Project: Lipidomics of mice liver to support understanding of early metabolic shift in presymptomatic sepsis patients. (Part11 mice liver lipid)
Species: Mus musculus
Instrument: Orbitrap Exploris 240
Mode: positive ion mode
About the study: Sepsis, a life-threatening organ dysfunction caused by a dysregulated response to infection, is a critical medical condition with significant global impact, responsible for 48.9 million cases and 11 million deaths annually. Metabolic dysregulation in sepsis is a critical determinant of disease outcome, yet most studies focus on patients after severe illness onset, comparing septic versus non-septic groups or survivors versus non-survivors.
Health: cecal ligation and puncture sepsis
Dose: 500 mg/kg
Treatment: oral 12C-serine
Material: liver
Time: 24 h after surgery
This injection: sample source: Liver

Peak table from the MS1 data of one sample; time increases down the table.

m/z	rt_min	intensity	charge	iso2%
221.170	0.54	8.3e5	-	-
291.163	0.54	6.2e5	2	-
241.215	0.54	5.8e5	-	-
276.158	0.54	4.6e5	2	-
521.335	0.54	3.9e5	-	-
441.332	0.54	3.6e5	-	-
235.185	0.54	2.8e5	-	-
265.196	0.54	2.3e5	-	-
362.759	0.55	5.1e5	2	-
256.850	0.55	3.8e5	3	-
469.363	0.55	3.0e5	-	-
652.411	0.55	1.7e5	1	-
302.196	0.56	1.0e6	1	-
432.280	0.56	6.2e5	-	-
520.333	0.56	3.4e5	-	-
629.401	0.56	2.9e5	-	-
564.359	0.56	2.8e5	-	-
608.385	0.56	2.1e5	-	-
388.254	0.58	7.3e5	-	-
239.149	0.58	5.9e5	-	-
344.228	0.58	4.8e5	-	-
357.215	0.68	1.1e6	-	-
252.079	0.68	6.6e5	-	-
348.202	0.68	5.9e5	-	-
228.196	0.68	5.1e5	-	-
571.283	0.70	4.9e5	-	-
421.317	0.72	1.2e6	-	-
486.266	0.73	1.7e6	1	-
477.380	0.73	1.3e6	-	-
627.385	0.73	1.2e6	-	-
515.300	0.73	6.1e5	-	-
516.332	0.74	1.6e6	1	-
473.264	0.74	1.3e6	-	-
910.492	0.74	8.8e5	-	-
483.249	0.74	8.5e5	-	-
227.450	0.74	8.0e5	-	-
277.107	0.74	8.0e5	-	-
483.981	0.74	6.7e5	-	-
441.208	0.75	9.1e5	-	-
513.302	0.75	6.0e5	-	-
